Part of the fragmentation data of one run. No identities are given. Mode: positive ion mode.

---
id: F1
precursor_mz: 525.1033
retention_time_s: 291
MZ: [187.0845, 132.0808, 130.0645, 188.1424, 159.0950, 131.0673, 273.1302, 186.1302, 215.1564, 216.1622, 103.0545, 229.9250, 329.1906, 130.0298, 294.1248, 157.0695, 349.1761, 261.1040, 96.0224, 106.9785, 115.0528, 174.1241]
relInt: [999, 947, 330, 311, 296, 265, 258, 240, 162, 152, 142, 142, 142, 136, 136, 131, 126, 124, 116, 116, 116, 116]

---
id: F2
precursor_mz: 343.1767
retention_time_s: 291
MZ: [240.2342, 183.1763, 216.1673, 241.2381, 143.0830, 139.0245, 255.1056, 197.0565, 106.0111, 298.0735, 95.0827, 149.0213, 118.1410, 176.0700, 145.0011]
relInt: [999, 291, 238, 233, 211, 190, 185, 164, 153, 153, 148, 132, 116, 69, 26]

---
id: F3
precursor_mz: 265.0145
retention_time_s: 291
MZ: [162.0522, 125.0603, 133.1553, 169.8848, 205.0824, 174.0546, 158.0488, 235.1268, 190.0459, 176.0700, 183.0568, 140.1155, 175.1891, 206.0840, 173.0146, 230.9341]
relInt: [999, 529, 450, 430, 420, 400, 390, 390, 380, 370, 360, 340, 340, 310, 290, 160]

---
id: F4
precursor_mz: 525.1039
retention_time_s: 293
MZ: [132.0809, 187.0844, 130.0656, 159.0898, 186.1271, 318.1640, 131.0704, 156.0908, 293.1323, 142.0611, 118.0653, 131.9409, 198.0888, 187.1105, 188.0901, 215.1473, 173.8901, 216.1644, 415.9236, 468.1697, 189.1439, 263.8771]
relInt: [999, 980, 878, 780, 353, 325, 283, 279, 246, 242, 228, 223, 218, 214, 209, 205, 200, 195, 195, 195, 190, 190]

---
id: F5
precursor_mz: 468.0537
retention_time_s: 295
MZ: [128.0711, 148.0511, 132.0771, 213.0594, 159.0951, 209.0548, 142.0861, 294.9174, 253.8928, 263.1987, 268.0709, 130.0687, 428.8286, 299.0872, 162.0498, 225.9169, 265.0878, 311.1021, 304.1138, 240.0352, 189.9253, 113.0486]
relInt: [999, 786, 708, 621, 592, 572, 543, 524, 504, 495, 485, 475, 475, 456, 446, 446, 446, 446, 437, 417, 398, 388]

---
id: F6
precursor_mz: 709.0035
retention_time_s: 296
MZ: [468.1638, 490.1638, 512.1320, 649.2372, 409.0804, 487.9691, 359.1542, 193.1065, 438.1812, 466.1051, 707.1404, 490.1354, 507.0482, 546.1041, 587.7952, 226.9561, 455.0596, 550.0646, 215.9861, 281.0903, 529.1590, 529.2872]
relInt: [999, 670, 659, 628, 587, 526, 484, 464, 464, 464, 464, 453, 453, 443, 443, 422, 422, 422, 412, 412, 412, 412]

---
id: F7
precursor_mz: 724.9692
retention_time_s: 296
MZ: [524.1240, 490.1393, 664.3920, 437.8105, 128.0696, 297.1740, 685.8107, 202.9362, 225.8810, 491.1463, 599.9106, 271.7297, 470.1702, 522.0864, 538.5861, 142.0899, 526.1142, 704.0952, 340.0029, 493.0867, 143.0902, 509.1702]
relInt: [999, 763, 673, 662, 640, 527, 527, 505, 505, 505, 505, 494, 494, 494, 494, 483, 483, 483, 471, 471, 460, 460]

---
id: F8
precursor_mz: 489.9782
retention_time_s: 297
MZ: [468.1647, 325.0293, 323.0258, 311.0948, 453.1338, 341.0348, 407.1542, 469.2512, 374.0263, 408.0261, 142.0855, 150.0581, 324.0398, 356.1016, 363.0154, 430.1152, 123.9255, 313.9483, 395.0474, 444.1546, 256.9048, 469.1772]
relInt: [999, 496, 439, 417, 417, 410, 388, 359, 331, 331, 323, 323, 323, 323, 323, 316, 309, 309, 302, 295, 288, 288]

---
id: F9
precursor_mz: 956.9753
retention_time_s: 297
MZ: [490.1460, 491.1527, 506.1077, 468.1615, 492.1552, 524.1232, 469.1638, 490.0209, 493.1509, 170.0846, 512.1273, 380.4121, 470.1564, 144.0774, 162.0699, 274.2253, 396.2366, 485.7466, 317.8252, 466.4659, 491.0639, 323.0266]
relInt: [999, 448, 214, 154, 112, 105, 103, 74, 59, 57, 47, 39, 38, 37, 36, 35, 35, 35, 34, 34, 34, 33]

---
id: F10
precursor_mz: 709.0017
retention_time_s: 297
MZ: [468.1659, 491.1379, 490.1427, 589.1805, 470.1743, 649.2531, 194.0285, 181.0646, 194.1116, 300.0905, 170.0773, 105.0706, 467.8123, 128.0470, 513.1342, 156.0659, 293.1459, 310.8246, 323.0266, 469.1730, 142.0943, 145.0658]
relInt: [999, 751, 643, 598, 433, 395, 337, 305, 286, 286, 280, 274, 274, 267, 267, 261, 261, 248, 248, 248, 242, 242]

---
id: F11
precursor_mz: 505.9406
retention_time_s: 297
MZ: [323.0286, 359.0430, 341.0339, 159.0939, 380.0188, 377.0437, 250.1769, 342.1493, 346.9890, 260.7150, 232.2395, 324.0290, 381.0551, 490.1166, 398.0246, 362.0415, 129.0783, 201.1962, 305.9559, 362.0715, 476.0574, 392.0798]
relInt: [999, 747, 700, 644, 598, 570, 560, 458, 448, 430, 420, 420, 420, 420, 392, 383, 373, 373, 373, 373, 373, 364]

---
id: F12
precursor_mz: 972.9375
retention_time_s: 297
MZ: [506.1129, 525.1223, 524.1237, 507.1170, 512.1307, 490.1490, 468.1650, 405.0833, 513.1237, 491.0972, 469.1743, 510.1023, 323.0319, 413.0560, 394.1476, 451.8341, 761.4236, 512.0662, 378.0634, 505.1226, 167.0561, 739.1251]
relInt: [999, 532, 506, 442, 365, 310, 269, 250, 234, 227, 224, 179, 166, 166, 163, 154, 154, 147, 144, 144, 141, 141]

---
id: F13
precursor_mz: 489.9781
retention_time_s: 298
MZ: [468.1675, 142.0869, 299.0857, 267.0632, 323.0223, 438.1247, 403.1683, 271.0805, 359.0434, 324.0256, 341.0483, 458.0876, 129.0742, 329.0391, 150.0509, 137.0091, 339.0861, 331.0603, 166.0186, 343.0300, 377.0540, 469.1351]
relInt: [999, 489, 474, 397, 397, 391, 376, 324, 319, 299, 299, 299, 288, 278, 268, 263, 263, 258, 252, 242, 242, 242]

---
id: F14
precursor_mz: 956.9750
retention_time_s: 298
MZ: [490.1461, 491.1498, 506.1153, 468.1621, 492.1483, 524.1262, 507.1046, 525.1254, 469.1676, 490.2249, 561.1171, 387.2281, 421.8098, 341.0423, 406.4359, 387.4788, 512.1333, 128.0741, 268.0741, 342.9415, 479.1938, 493.5421]
relInt: [999, 233, 126, 98, 76, 74, 60, 44, 42, 39, 33, 32, 30, 30, 29, 28, 28, 27, 25, 25, 24, 24]

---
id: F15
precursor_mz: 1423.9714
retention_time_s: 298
MZ: [490.1477, 491.1464, 468.1626, 492.1630, 507.1154, 512.1332, 273.1357, 489.8922, 490.2932, 1378.1042, 493.1465, 437.3234, 303.2814, 354.2414, 469.1493, 513.1435, 352.2330, 405.0287, 482.5370, 644.1312, 973.2224, 624.4128]
relInt: [999, 197, 138, 131, 118, 61, 50, 50, 49, 48, 47, 46, 45, 45, 45, 45, 44, 44, 44, 44, 44, 43]

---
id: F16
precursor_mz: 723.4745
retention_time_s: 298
MZ: [490.1432, 468.1645, 506.1090, 524.1223, 469.1711, 507.1050, 512.1296, 327.0257, 170.0811, 491.1468, 142.0952, 267.0608, 525.1292, 467.0811, 560.5374, 453.1361, 128.0719, 341.0363, 397.0455, 508.1109, 634.3589, 322.9983]
relInt: [999, 968, 859, 790, 728, 674, 658, 565, 534, 449, 434, 434, 426, 418, 410, 395, 372, 372, 372, 364, 356, 349]

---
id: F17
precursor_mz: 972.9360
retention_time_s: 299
MZ: [506.1085, 524.1152, 490.1512, 469.1782, 507.1220, 468.1735, 540.0837, 359.0486, 524.1650, 175.0706, 491.0929, 110.1221, 507.1647, 618.1285, 513.1276, 192.1011, 241.0941, 766.0829, 809.3419, 360.0336, 512.1223, 464.2079]
relInt: [999, 719, 688, 390, 384, 372, 347, 341, 329, 323, 323, 305, 305, 305, 280, 274, 274, 274, 262, 256, 256, 250]

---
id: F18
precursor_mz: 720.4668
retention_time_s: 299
MZ: [468.1628, 490.1405, 524.1138, 525.1186, 506.1109, 507.1068, 469.1515, 323.0285, 363.9453, 380.1213, 182.0435, 453.1486, 261.1106, 120.9942, 385.1161, 135.0013, 298.0874, 438.1396, 469.2256, 359.0466, 306.7434, 491.0904]
relInt: [999, 808, 660, 456, 401, 401, 364, 345, 339, 321, 314, 308, 302, 296, 296, 290, 290, 290, 290, 284, 278, 278]

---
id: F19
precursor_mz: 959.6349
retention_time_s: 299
MZ: [490.1456, 491.1518, 492.1510, 508.1469, 130.0844, 524.1121, 377.0698, 512.1222, 541.1065, 791.1231, 387.7336, 245.0815, 468.1820, 133.9835, 459.1234, 381.0882, 767.8027, 789.2321, 293.0984, 316.0963, 525.1196, 537.3998]
relInt: [999, 334, 106, 103, 85, 85, 74, 72, 72, 72, 71, 67, 67, 64, 64, 59, 59, 59, 58, 58, 58, 58]

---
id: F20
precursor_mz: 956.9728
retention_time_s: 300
MZ: [490.1440, 512.1282, 491.1447, 506.1210, 492.1446, 513.1409, 401.1767, 509.1568, 264.9031, 490.0201, 190.0625, 273.0239, 337.0442, 558.7765, 771.0323, 321.0910, 524.1089, 275.7636, 661.0566, 704.1006, 306.0885, 628.0786]
relInt: [999, 349, 262, 139, 112, 112, 110, 101, 99, 99, 95, 93, 93, 90, 90, 86, 84, 82, 82, 82, 77, 77]

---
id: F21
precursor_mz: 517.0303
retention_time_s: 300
MZ: [148.0756, 174.0551, 146.0583, 130.0615, 339.8416, 149.0749, 469.1826, 200.0630, 499.2713, 111.0598, 240.1062, 311.0880, 103.0570, 162.0589, 305.1073, 307.1096, 137.0953, 131.0668, 108.9847, 444.4151, 148.0390, 147.0648]
relInt: [999, 983, 937, 500, 476, 453, 414, 382, 382, 375, 375, 375, 351, 351, 343, 343, 336, 328, 320, 312, 304, 289]

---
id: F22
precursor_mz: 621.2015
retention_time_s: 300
MZ: [531.0470, 490.5974, 320.0469, 134.9991, 524.1440, 132.0828, 371.2182, 616.2437, 357.0640, 384.8819, 510.9728, 252.0284, 294.9037, 188.2285, 527.1146, 383.9063, 517.0463, 537.3860, 559.0635, 618.9245, 238.1334, 291.0780]
relInt: [999, 843, 796, 749, 734, 718, 703, 672, 656, 640, 640, 625, 625, 609, 609, 593, 593, 593, 593, 578, 562, 562]

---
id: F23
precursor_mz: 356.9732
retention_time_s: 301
MZ: [327.0481, 241.0462, 299.0563, 325.0742, 213.0575, 133.0291, 137.0269, 148.0546, 271.0620, 221.0437, 163.0384, 342.0748, 227.0730, 267.0629, 252.0392, 268.0372, 266.0524, 225.0597, 149.0578, 200.1841, 328.0534, 240.0424]
relInt: [999, 707, 650, 440, 403, 366, 352, 346, 338, 312, 304, 284, 267, 244, 230, 221, 219, 213, 210, 185, 185, 179]

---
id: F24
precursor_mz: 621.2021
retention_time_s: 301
MZ: [462.6782, 618.6866, 149.0943, 315.1027, 506.1119, 419.7684, 233.0471, 255.1470, 377.0426, 135.0013, 309.1323, 267.0551, 506.6090, 323.0161, 336.1021, 326.0745, 331.1399, 376.8494, 385.0052, 603.2251, 327.7839, 368.0192]
relInt: [999, 937, 812, 796, 781, 765, 703, 656, 656, 624, 624, 593, 593, 578, 578, 562, 562, 562, 562, 531, 515, 500]

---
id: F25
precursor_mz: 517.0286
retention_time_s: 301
MZ: [148.0747, 174.0547, 146.0586, 193.0943, 340.0286, 133.0773, 105.0727, 132.0438, 175.0637, 381.9939, 130.0688, 202.0461, 301.0878, 241.1280, 285.0785, 213.0390, 118.0640, 145.0730, 162.0573, 245.0690, 343.0705, 104.0652]
relInt: [999, 467, 425, 385, 214, 193, 182, 178, 178, 175, 171, 168, 164, 161, 161, 157, 153, 150, 150, 150, 150, 146]

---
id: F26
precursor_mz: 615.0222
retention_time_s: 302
MZ: [490.1349, 513.0533, 131.0714, 301.2156, 179.9469, 417.9436, 250.9867, 425.8456, 132.0827, 381.0609, 487.1823, 333.1203, 163.9581, 413.2816, 496.8327, 203.0922, 474.7862, 411.0995, 431.1562, 298.0083, 429.1830, 522.1500]
relInt: [999, 999, 960, 859, 799, 779, 759, 759, 739, 739, 739, 679, 659, 659, 659, 640, 640, 579, 579, 539, 320, 240]

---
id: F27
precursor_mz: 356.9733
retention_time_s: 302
MZ: [327.0476, 342.0698, 148.0506, 299.0555, 269.0422, 328.0635, 137.0239, 212.0417, 240.0453, 240.0720, 325.0654, 214.0554, 268.0392, 226.0632, 312.0749, 241.0452, 169.0039, 239.0739, 118.0422, 312.8101, 157.9187, 229.0475]
relInt: [999, 389, 364, 274, 261, 252, 207, 200, 175, 173, 155, 153, 149, 137, 133, 124, 122, 119, 115, 115, 112, 112]

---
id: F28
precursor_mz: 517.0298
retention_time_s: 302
MZ: [146.0591, 148.0756, 174.0545, 175.0587, 162.0547, 193.0962, 279.1100, 132.0798, 125.9834, 166.0210, 156.0459, 149.0765, 154.0930, 147.0696, 306.1334, 123.1137, 160.0568, 305.0896, 147.9323, 307.1066, 149.0407, 346.2071]
relInt: [999, 678, 610, 262, 247, 194, 192, 187, 159, 140, 135, 130, 130, 127, 125, 122, 122, 122, 120, 120, 117, 117]

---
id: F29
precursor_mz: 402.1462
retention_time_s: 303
MZ: [230.1410, 191.1394, 250.8636, 159.0637, 187.0587, 341.2258, 132.0678, 251.9870, 102.0602, 252.8693, 383.1107, 183.1191, 286.2010, 212.1160, 327.0417, 206.9276, 241.0484, 187.0342, 262.0792, 343.0444, 116.0669, 175.0731]
relInt: [999, 559, 519, 509, 509, 490, 470, 470, 430, 430, 430, 420, 420, 400, 350, 340, 340, 330, 330, 320, 290, 290]

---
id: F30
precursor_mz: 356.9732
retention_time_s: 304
MZ: [327.0482, 241.0411, 145.0632, 299.0842, 150.0311, 298.0915, 145.0296, 148.0534, 195.0325, 208.0570, 241.0611, 108.9907, 300.1004, 221.0470, 269.0524, 240.0934, 240.0357, 325.0576, 131.9384, 226.9197, 233.0436, 174.9097]
relInt: [999, 494, 335, 335, 307, 295, 290, 290, 284, 284, 278, 272, 272, 267, 267, 261, 255, 238, 233, 233, 233, 227]

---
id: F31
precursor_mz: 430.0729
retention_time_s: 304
MZ: [245.1294, 177.0642, 234.1265, 291.1453, 150.9222, 290.1428, 293.0842, 256.2254, 273.1105, 350.7581, 162.0672, 295.1185, 301.1218, 176.9530, 273.1681, 384.2046, 245.1045, 267.0481, 153.1185, 198.9017, 290.1227, 138.9656]
relInt: [999, 916, 849, 816, 783, 783, 783, 749, 749, 749, 733, 733, 733, 683, 632, 632, 616, 616, 599, 566, 566, 550]

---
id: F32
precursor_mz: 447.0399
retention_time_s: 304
MZ: [249.1357, 175.0387, 367.0532, 377.1270, 197.0103, 161.0831, 184.0844, 284.1647, 312.1344, 432.1685, 180.0561, 132.0790, 224.0447, 214.0348, 312.6656, 231.0820, 286.8382, 162.9806, 410.1198, 197.0339, 269.0782, 375.0311]
relInt: [999, 897, 897, 897, 836, 816, 816, 816, 816, 775, 755, 714, 673, 652, 632, 550, 550, 469, 408, 285, 265, 224]

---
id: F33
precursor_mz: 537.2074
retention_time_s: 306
MZ: [297.1360, 204.0603, 308.0516, 453.8287, 535.3173, 294.0324, 184.0575, 187.0859, 132.0803, 422.2100, 336.2258, 510.9227, 299.1842, 256.9557, 360.8683, 360.9250, 432.8394, 201.0662, 535.1730, 183.9441, 363.2086, 303.2984]
relInt: [999, 543, 521, 510, 510, 500, 478, 478, 456, 445, 434, 423, 413, 402, 380, 380, 369, 358, 358, 348, 348, 326]

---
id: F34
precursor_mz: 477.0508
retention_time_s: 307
MZ: [121.0648, 173.0041, 316.8571, 295.1290, 211.7915, 236.1624, 194.0173, 159.0863, 306.8720, 335.2079, 327.0237, 117.0726, 339.9695, 410.8409, 382.3359, 273.9518, 331.0599, 197.9654, 417.8740]
relInt: [999, 275, 270, 259, 233, 233, 217, 211, 201, 201, 174, 164, 137, 137, 85, 79, 53, 26, 26]

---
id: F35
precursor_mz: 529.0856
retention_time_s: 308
MZ: [185.0724, 163.0317, 329.0280, 130.0638, 159.0984, 354.1624, 160.0921, 105.0706, 277.1764, 527.2969, 311.9273, 200.1107, 470.8261, 481.2390, 259.0049, 372.2079, 305.1453, 132.0804, 359.2068, 353.1594, 203.1232, 232.1030]
relInt: [999, 536, 536, 474, 474, 463, 453, 443, 443, 443, 433, 422, 412, 412, 402, 402, 391, 371, 371, 360, 340, 330]

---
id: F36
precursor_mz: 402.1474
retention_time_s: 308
MZ: [286.1990, 287.2007, 174.0739, 121.0663, 230.1378, 341.0384, 246.1200, 242.1457, 253.0150, 307.0461, 341.2479, 282.1456, 116.0627, 139.8635, 273.1815, 322.0794, 195.9516, 326.1139, 262.8886, 249.1077, 322.0508, 172.2171]
relInt: [999, 756, 551, 476, 448, 430, 401, 392, 373, 373, 373, 345, 280, 261, 252, 243, 233, 215, 187, 177, 121, 112]

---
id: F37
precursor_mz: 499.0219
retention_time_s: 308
MZ: [438.3398, 172.9256, 257.9490, 438.3809, 126.1253, 379.3337, 258.0417, 109.1052, 348.3621, 439.3774, 282.9016, 160.0770, 235.0322, 253.1976, 129.0625, 198.9075, 378.3167, 396.4189, 357.9367, 124.1161, 161.0580, 240.1368]
relInt: [999, 653, 528, 500, 471, 451, 442, 423, 423, 423, 413, 403, 403, 375, 365, 365, 365, 365, 355, 346, 346, 346]

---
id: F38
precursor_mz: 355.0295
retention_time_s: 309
MZ: [135.0448, 299.0920, 271.0983, 175.0392, 159.0471, 178.0590, 153.0559, 147.0412, 136.0461, 269.0474, 107.0535, 284.0765, 165.0530, 161.0706, 257.0851, 213.0578, 180.8744, 195.9153, 169.0685, 327.2216, 134.0294, 163.0432]
relInt: [999, 503, 367, 320, 317, 249, 236, 220, 218, 199, 194, 191, 189, 186, 178, 168, 165, 157, 155, 155, 152, 152]

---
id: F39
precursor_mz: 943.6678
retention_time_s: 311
MZ: [377.1563, 310.8557, 334.0721, 485.1365, 132.9852, 378.1945, 506.0641, 251.9363, 396.9615, 668.9644, 559.1706, 379.1782, 398.1996, 531.8162, 641.7429, 905.3232, 418.8751, 553.0035, 478.1522, 911.0632, 477.9042, 589.7065]
relInt: [999, 521, 510, 500, 478, 468, 446, 425, 425, 425, 414, 404, 393, 393, 393, 340, 330, 330, 319, 308, 298, 287]

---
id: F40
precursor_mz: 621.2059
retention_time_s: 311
MZ: [619.4095, 282.0884, 356.1387, 372.2036, 562.7059, 309.7654, 381.0252, 365.3622, 264.1892, 577.3364, 401.9137, 573.1350, 367.8773, 506.3349, 350.1023, 377.1308, 378.9883, 265.1359, 266.7750, 466.1515, 354.1096, 396.0816]
relInt: [999, 481, 462, 462, 452, 443, 433, 415, 405, 405, 377, 349, 339, 339, 330, 330, 330, 302, 302, 302, 292, 283]

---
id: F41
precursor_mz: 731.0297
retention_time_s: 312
MZ: [377.1349, 378.1409, 379.1442, 376.1267, 380.1479, 339.0599, 278.9285, 127.9208, 231.0095, 212.9487, 337.8223, 377.2062, 347.8234, 473.1260, 509.1604, 438.4806, 397.1321, 178.9229, 225.1573, 375.2626, 229.8041, 302.0967]
relInt: [999, 307, 108, 43, 40, 30, 27, 25, 25, 24, 24, 24, 24, 24, 24, 23, 23, 22, 22, 22, 21, 20]

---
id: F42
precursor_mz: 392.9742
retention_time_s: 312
MZ: [150.0360, 193.0536, 353.1482, 187.0069, 255.1625, 292.0188, 282.0651, 377.3319, 149.0306, 340.0538, 215.1004, 323.0085, 207.0764, 288.1544, 179.7945, 304.6880]
relInt: [999, 465, 455, 445, 445, 435, 366, 366, 346, 317, 307, 307, 287, 247, 49, 49]

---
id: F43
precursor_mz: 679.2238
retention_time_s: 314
MZ: [324.1704, 539.3199, 400.0208, 462.2367, 133.0886, 623.2287, 328.1474, 325.1870, 328.1943, 198.9467, 361.2198, 386.0613, 371.9273, 199.1517, 355.0392, 373.0605, 462.8103, 495.1964, 144.0797, 177.1199, 322.2578, 626.3081]
relInt: [999, 435, 419, 411, 395, 379, 371, 354, 354, 346, 338, 338, 330, 322, 314, 314, 306, 306, 298, 298, 298, 298]

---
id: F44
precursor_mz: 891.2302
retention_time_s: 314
MZ: [537.3867, 538.3954, 299.0866, 411.0909, 475.9919, 611.6367, 453.1716, 197.1401, 378.0940, 704.2842, 539.8748, 360.8908, 403.9794, 415.9638, 437.1771, 539.3847, 518.3134, 597.9371, 798.9896, 327.1603, 175.0361, 279.9366]
relInt: [999, 702, 277, 249, 244, 229, 210, 196, 196, 196, 191, 177, 177, 177, 177, 177, 172, 167, 167, 163, 153, 153]

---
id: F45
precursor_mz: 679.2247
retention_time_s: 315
MZ: [574.9293, 279.0916, 414.8527, 592.9595, 480.8505, 309.2930, 198.8763, 669.8353, 331.2085, 394.1317, 501.1092, 365.8497, 451.1363, 326.0204, 552.3632, 278.9919, 274.1429, 658.1169, 238.9509, 556.8299, 677.0248, 537.0487]
relInt: [999, 980, 961, 961, 923, 905, 848, 848, 791, 791, 791, 773, 773, 754, 754, 716, 697, 697, 679, 679, 679, 660]

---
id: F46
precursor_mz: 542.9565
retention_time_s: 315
MZ: [130.0683, 158.1038, 409.0881, 411.9512, 541.3514, 159.0989, 132.0460, 460.4843, 290.0192, 539.2972, 132.0791, 146.1008, 133.0818, 238.0687, 338.9942, 291.0783, 295.0333, 325.1190, 195.0861, 322.8549, 425.0490, 541.1522]
relInt: [999, 732, 706, 706, 693, 679, 653, 653, 626, 586, 573, 559, 546, 546, 533, 520, 506, 506, 493, 493, 493, 493]

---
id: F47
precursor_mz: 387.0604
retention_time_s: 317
MZ: [175.0178, 200.9253, 179.0110, 271.1066, 231.0824, 127.0042, 173.0618, 331.1318, 207.0968, 133.0658, 147.1154, 283.1529, 307.1124, 107.1186, 313.2153, 333.1276, 332.9605, 187.0072, 157.0097, 175.1759, 218.0384]
relInt: [999, 490, 451, 432, 423, 413, 384, 384, 365, 355, 288, 269, 259, 240, 240, 240, 230, 163, 154, 125, 96]

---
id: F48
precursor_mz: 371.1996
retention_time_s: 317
MZ: [268.2644, 269.2712, 181.0647, 227.9196, 133.0979, 123.0765, 128.0674, 195.9462, 109.0990, 213.0390, 95.0847, 152.1401, 268.3186, 267.3186, 141.1068, 267.9333, 105.9026, 303.1184, 153.1310, 268.1197, 270.2716, 107.0836]
relInt: [999, 360, 183, 171, 158, 152, 145, 142, 139, 136, 130, 120, 120, 117, 111, 107, 104, 95, 89, 89, 63, 28]

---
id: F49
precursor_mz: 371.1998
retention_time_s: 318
MZ: [268.2613, 269.2599, 241.9103, 185.1770, 236.8112, 191.1669, 131.0894, 269.1208, 132.0803, 279.1181, 223.9257, 125.0713, 255.1309, 270.2648, 369.2111, 315.0564, 271.2309, 270.1602, 269.3037]
relInt: [999, 627, 171, 167, 167, 160, 156, 156, 152, 144, 140, 133, 118, 118, 110, 103, 91, 57, 46]

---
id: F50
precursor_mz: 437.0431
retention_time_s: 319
MZ: [259.0817, 270.9917, 418.3176, 224.1104, 122.0691, 284.1314, 185.0931, 262.9337, 216.0619, 156.0385, 207.9998, 271.1424, 180.0295, 145.1256, 303.1225, 202.1259, 214.2486, 254.0797, 111.1205, 338.9611, 260.9366, 379.3878]
relInt: [999, 677, 600, 577, 566, 566, 555, 555, 544, 522, 511, 489, 466, 455, 455, 444, 444, 433, 422, 422, 388, 388]

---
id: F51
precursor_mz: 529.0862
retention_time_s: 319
MZ: [130.0668, 307.1676, 159.0963, 171.1182, 437.1793, 244.1318, 241.1587, 382.1997, 157.1045, 220.1327, 160.0895, 237.0961, 188.1000, 198.0943, 292.1754, 147.1080, 162.0572, 182.0997, 310.3264, 464.1602, 509.3268, 210.1033]
relInt: [999, 964, 530, 530, 530, 495, 452, 417, 400, 400, 391, 391, 365, 365, 365, 356, 356, 356, 348, 348, 348, 339]

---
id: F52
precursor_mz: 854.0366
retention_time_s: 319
MZ: [437.1934, 438.1931, 439.2097, 252.9199, 286.1000, 554.9902, 630.0296, 251.0748, 437.1410, 105.0359, 239.1416, 561.5455, 425.2212, 306.9453, 436.6531, 808.0109, 812.0270, 147.1128, 381.9235, 391.2603, 258.1215, 398.0450]
relInt: [999, 289, 116, 53, 52, 52, 48, 47, 47, 44, 42, 42, 41, 39, 38, 37, 37, 36, 36, 36, 36, 36]

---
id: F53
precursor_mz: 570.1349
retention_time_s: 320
MZ: [437.1945, 512.2911, 130.0653, 438.1902, 164.1134, 301.1601, 201.1060, 133.0634, 157.1012, 120.0894, 247.1607, 161.1009, 211.0738, 227.1208, 289.1318, 175.0599, 227.7541, 439.2104, 467.2010, 308.1948, 549.2614, 552.3115]
relInt: [999, 640, 493, 480, 416, 371, 340, 333, 333, 320, 320, 307, 307, 307, 307, 288, 288, 288, 288, 282, 282, 282]

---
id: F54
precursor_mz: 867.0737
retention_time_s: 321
MZ: [453.1655, 454.1709, 455.1658, 437.1988, 456.1761, 698.7287, 156.8825, 271.0377, 225.1695, 521.7041, 322.9873, 454.0960, 394.8551, 134.1447, 291.9306, 764.9919, 373.2953, 418.7616, 256.7963, 366.3829, 299.2188, 432.9058]
relInt: [999, 308, 134, 41, 41, 34, 32, 28, 28, 26, 26, 25, 25, 23, 23, 23, 23, 23, 22, 22, 22, 22]

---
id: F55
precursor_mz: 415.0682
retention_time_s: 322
MZ: [119.0856, 107.0873, 120.0884, 135.0810, 103.0544, 105.0684, 133.0655, 121.0927, 153.0917, 116.0649, 117.0693, 104.0630, 111.0409, 136.0832, 119.0297, 162.0979, 110.9780, 112.0477, 115.0572, 106.0686, 371.1682, 134.0618]
relInt: [999, 166, 166, 102, 83, 83, 80, 65, 48, 47, 47, 45, 44, 41, 40, 37, 35, 35, 35, 32, 32, 31]

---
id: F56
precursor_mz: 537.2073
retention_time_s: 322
MZ: [410.2261, 190.0487, 223.9587, 275.0303, 308.0414, 290.0499, 534.3819, 122.1023, 209.0087, 408.2234, 160.0670, 106.0768, 188.0998, 291.0677, 387.9569, 535.2195, 135.0013, 325.0152, 283.0190, 187.1406, 154.9962, 288.9426]
relInt: [999, 794, 711, 711, 643, 629, 602, 575, 575, 575, 547, 534, 534, 520, 520, 520, 506, 506, 492, 479, 465, 465]

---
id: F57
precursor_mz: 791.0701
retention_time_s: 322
MZ: [437.1945, 438.2044, 342.8272, 405.0287, 405.9184, 471.8159, 412.7841, 579.1465, 614.7326, 102.0649, 242.7533, 380.8511, 436.9780, 546.7088, 158.9689, 676.9786, 546.0389, 160.9546, 449.1308, 439.2006, 260.9305, 597.1449]
relInt: [999, 225, 175, 144, 128, 123, 120, 118, 115, 110, 107, 105, 102, 102, 94, 92, 89, 86, 84, 78, 76, 73]

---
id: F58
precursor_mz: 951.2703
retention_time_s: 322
MZ: [437.1930, 438.1913, 162.1182, 544.7793, 274.1563, 436.4830, 439.1918, 803.0621, 266.8990, 722.7593, 587.3561, 682.8638, 319.9579, 329.1149, 374.1613, 620.2520, 467.0982, 723.0482, 328.1371, 550.7229, 644.0402, 538.3921]
relInt: [999, 555, 126, 105, 100, 98, 98, 96, 94, 92, 90, 90, 85, 85, 83, 83, 81, 77, 75, 75, 75, 73]

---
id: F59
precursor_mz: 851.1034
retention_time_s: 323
MZ: [437.1910, 438.1893, 255.8853, 439.1970, 406.1071, 435.1495, 226.9652, 288.9153, 438.2869, 659.0371, 684.8107, 639.1052, 301.1813, 382.8153, 555.1271, 368.1798, 436.4375, 437.0490, 694.8366, 436.3502, 360.8613, 568.1450]
relInt: [999, 368, 276, 268, 240, 196, 172, 164, 164, 164, 164, 160, 152, 152, 152, 148, 148, 144, 144, 136, 132, 128]

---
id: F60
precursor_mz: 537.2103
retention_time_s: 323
MZ: [190.0464, 306.0398, 152.0519, 176.0306, 322.0388, 481.1960, 231.1007, 401.0931, 326.1286, 408.2071, 307.0155, 222.1486, 318.1024, 437.1874, 353.8745, 320.1076, 245.2125, 317.0738, 319.1006, 322.0726, 401.2103, 433.1921]
relInt: [999, 964, 913, 879, 879, 879, 844, 827, 810, 810, 792, 775, 775, 758, 740, 723, 706, 689, 655, 655, 655, 655]

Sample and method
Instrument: maXis
Sample: material: natural product library compound MLS001158468; run type: standard; method: Bruker maXis qTOF, positive ESI, C18 reversed phase LC-MS/MS
Dataset: NIH Natural Products Library
